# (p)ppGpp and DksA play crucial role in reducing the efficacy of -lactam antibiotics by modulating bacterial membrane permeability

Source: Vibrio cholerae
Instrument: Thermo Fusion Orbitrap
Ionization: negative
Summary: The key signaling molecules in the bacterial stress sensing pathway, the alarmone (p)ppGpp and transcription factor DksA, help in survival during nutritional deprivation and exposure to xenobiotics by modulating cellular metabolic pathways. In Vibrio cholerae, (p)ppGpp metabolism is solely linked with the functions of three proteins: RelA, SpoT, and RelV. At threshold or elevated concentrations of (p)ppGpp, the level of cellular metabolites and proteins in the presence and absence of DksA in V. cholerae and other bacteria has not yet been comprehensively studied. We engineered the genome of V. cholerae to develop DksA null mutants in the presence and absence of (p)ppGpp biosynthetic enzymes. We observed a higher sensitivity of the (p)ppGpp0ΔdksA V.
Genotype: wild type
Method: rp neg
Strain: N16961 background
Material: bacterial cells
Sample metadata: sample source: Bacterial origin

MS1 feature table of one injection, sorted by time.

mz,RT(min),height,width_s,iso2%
524.9393,0.85,2.1e4,14,-
119.0348,0.85,2.0e4,14,-
590.0798,0.85,1.8e4,9,-
203.8444,0.85,1.5e4,16,-
124.8944,0.85,1.1e4,16,-
421.9702,0.85,1.1e4,9,-
187.8735,0.85,9.8e3,16,-
226.8241,0.85,9.6e3,12,-
182.9000,0.85,9.3e3,12,-
211.8309,0.85,9.0e3,18,-
658.9858,0.85,8.9e3,12,-
219.8627,0.85,8.3e3,12,-
576.0753,0.85,7.9e3,9,-
137.8989,0.85,7.2e3,48,-
351.9976,0.85,6.5e3,9,-
159.8600,0.85,6.2e3,14,-
128.8812,0.85,5.8e3,9,-
174.8871,0.85,5.1e3,11,-
212.9684,0.88,3.1e4,5,-
319.8456,0.88,2.1e4,5,-
222.9973,0.88,2.0e4,14,-
799.2369,0.88,1.9e4,7,-
172.8679,0.88,1.4e4,16,-
177.8447,0.88,1.3e4,16,-
182.8967,0.88,1.2e4,19,-
122.8940,0.88,1.2e4,21,-
177.9128,0.88,1.2e4,16,-
279.8748,0.88,1.1e4,14,-
179.8419,0.88,1.1e4,18,-
333.0091,0.88,1.0e4,12,-
144.9673,0.88,1.0e4,7,-
148.9496,0.88,9.9e3,12,-
280.8826,0.88,8.9e3,14,-
166.9243,0.88,8.1e3,11,-
311.0271,0.88,7.8e3,12,-
172.8712,0.88,5.6e3,9,-
222.9102,0.91,3.3e4,11,-
197.9023,0.91,3.3e4,12,-
223.8995,0.91,3.1e4,11,-
180.8996,0.91,2.9e4,19,-
252.9733,0.91,2.6e4,7,-
222.8299,0.91,2.5e4,14,-
261.8733,0.91,2.3e4,9,-
212.9548,0.91,2.2e4,7,-
221.8425,0.91,2.1e4,16,-
297.8500,0.91,2.1e4,9,-
224.9107,0.91,1.7e4,9,-
230.9913,0.91,1.5e4,9,-
136.9097,0.91,1.5e4,19,-
256.8221,0.91,1.4e4,12,-
258.8191,0.91,1.4e4,12,-
310.9999,0.91,1.2e4,7,-
202.9777,0.91,1.1e4,9,-
261.8134,0.91,1.1e4,14,-
130.9441,0.91,1.0e4,9,-
196.9439,0.91,9.8e3,18,-
255.8839,0.91,9.6e3,11,-
172.0727,0.91,9.3e3,12,-
272.9322,0.91,7.6e3,7,-
126.8809,0.91,7.2e3,12,-
501.9122,0.91,6.7e3,21,-
232.8588,0.91,6.5e3,16,-
620.0537,0.91,6.4e3,30,-
164.9569,0.94,3.0e4,28,-
224.8270,0.94,2.3e4,18,-
253.8270,0.94,1.7e4,12,-
283.9028,0.94,1.5e4,16,-
216.9667,0.94,1.2e4,9,-
232.9319,0.94,1.1e4,51,-
154.9961,0.94,1.1e4,9,-
136.8627,0.94,7.1e3,11,-
274.9553,0.94,6.5e3,7,-
391.9005,0.94,6.2e3,44,-
233.0304,0.97,3.4e4,16,-
71.0137,0.97,2.8e4,12,-
222.9837,0.97,2.3e4,11,-
319.9474,0.97,2.2e4,9,-
479.0323,0.97,1.9e4,9,-
299.9190,0.97,1.7e4,11,-
234.9395,0.97,1.4e4,9,-
241.8921,0.97,1.2e4,71,-
341.9294,0.97,1.1e4,7,-
90.9953,0.97,1.0e4,11,-
273.9423,0.97,8.4e3,11,-
215.9368,0.97,8.1e3,9,-
270.9110,0.97,7.6e3,7,-
252.9637,0.97,7.5e3,9,-
185.0819,0.97,6.4e3,43,-
282.8413,0.97,4.7e3,14,-
187.9416,1.00,2.7e4,18,-
323.0002,1.00,2.0e4,7,-
345.0107,1.00,1.2e4,9,-
353.9295,1.00,1.1e4,9,-
132.9949,1.00,6.7e3,9,-
290.1077,1.00,5.3e3,7,-
237.8977,1.00,3.9e3,11,-
491.0323,1.03,2.5e4,9,-
309.8501,1.03,2.1e4,11,-
242.9913,1.03,2.0e4,14,-
246.9396,1.03,1.8e4,14,-
264.9732,1.03,1.6e4,16,-
224.9548,1.03,1.5e4,14,-
421.9457,1.03,1.4e4,11,-
118.9267,1.03,1.3e4,85,-
344.9557,1.03,1.2e4,11,-
273.8735,1.03,1.1e4,16,-
167.9994,1.03,9.2e3,12,-
267.8839,1.03,9.0e3,7,-
301.0315,1.03,8.7e3,7,-
299.9324,1.03,8.4e3,14,-
314.9941,1.03,8.2e3,11,-
379.9243,1.03,7.8e3,7,-
236.9108,1.03,6.7e3,12,-
251.9132,1.03,5.6e3,11,-
239.9875,1.06,2.8e4,11,-
285.9424,1.06,2.4e4,14,-
334.9998,1.06,2.3e4,12,-
234.9103,1.06,2.3e4,14,-
175.0247,1.06,1.8e4,14,-
279.9081,1.06,1.7e4,14,-
204.9699,1.06,1.6e4,14,-
480.0775,1.06,1.6e4,9,-
232.9884,1.06,1.1e4,14,-
200.9497,1.06,1.1e4,14,-
260.9835,1.06,1.0e4,16,-
136.8629,1.06,9.8e3,14,-
296.9542,1.06,8.3e3,11,-
197.8943,1.06,7.0e3,11,-
346.9557,1.06,6.4e3,9,-
302.9712,1.06,6.3e3,12,-
406.8644,1.06,5.9e3,12,-
217.0355,1.06,5.8e3,23,-
170.8332,1.06,5.7e3,16,-
281.9051,1.06,5.6e3,11,-
172.9542,1.06,5.2e3,9,-
286.9553,1.06,4.9e3,11,-
263.9136,1.06,4.6e3,9,-
329.8907,1.06,4.5e3,9,-
227.1038,1.08,3.0e4,9,-
228.9667,1.08,2.5e4,14,-
99.0086,1.08,1.9e4,85,-
482.1022,1.08,1.8e4,9,-
267.0964,1.08,1.5e4,11,-
339.9193,1.08,1.4e4,14,-
260.9943,1.08,1.3e4,7,-
217.9520,1.08,1.3e4,14,-
312.9267,1.08,1.2e4,14,-
502.0732,1.08,1.1e4,7,-
670.0922,1.08,1.0e4,7,-
361.0105,1.08,9.3e3,7,-
413.1180,1.08,8.2e3,7,-
264.9638,1.08,7.6e3,11,-
366.9372,1.08,7.2e3,9,-
248.9349,1.08,6.5e3,14,-
261.9293,1.08,4.9e3,7,-
266.9217,1.08,4.9e3,9,-
306.9997,1.08,4.8e3,7,-
113.0606,1.08,3.8e3,19,-
261.9419,1.11,1.8e4,16,-
510.0882,1.11,1.6e4,11,-
267.9289,1.11,1.4e4,12,-
144.9935,1.11,1.1e4,11,-
251.9739,1.11,1.0e4,12,-
144.9978,1.11,9.0e3,11,-
291.0359,1.11,8.4e3,23,-
236.9074,1.11,8.3e3,14,-
357.9243,1.11,8.2e3,12,-
200.9339,1.11,7.9e3,11,-
328.9828,1.11,7.4e3,9,-
411.9347,1.11,6.9e3,11,-
401.0159,1.11,6.7e3,30,-
345.9757,1.11,6.4e3,14,-
306.9270,1.11,5.0e3,11,-
544.9892,1.14,2.1e4,9,-
536.0415,1.14,1.6e4,11,-
165.0226,1.14,1.2e4,11,-
214.0697,1.14,6.5e3,7,-
345.9965,1.14,4.9e3,12,-
435.9520,1.14,4.4e3,12,-
444.0329,1.17,3.1e4,18,-
490.9786,1.17,2.3e4,14,-
187.0724,1.17,1.9e4,11,-
218.0296,1.17,1.8e4,7,-
91.0142,1.17,1.4e4,12,-
371.0918,1.17,1.2e4,12,-
439.0965,1.17,1.0e4,18,-
444.0236,1.17,9.7e3,16,-
91.0124,1.17,9.4e3,32,-
267.0183,1.17,7.1e3,18,-
466.0149,1.17,7.0e3,18,-
219.0511,1.17,6.6e3,12,-
434.0301,1.17,5.8e3,11,-
466.0053,1.17,4.7e3,12,-
191.9303,1.17,4.5e3,21,-
495.9821,1.17,4.3e3,14,-
382.0326,1.17,3.6e3,9,-
409.0516,1.20,3.4e4,16,-
715.1013,1.20,3.4e4,12,-
482.0308,1.20,3.1e4,14,-
512.9604,1.20,2.0e4,14,-
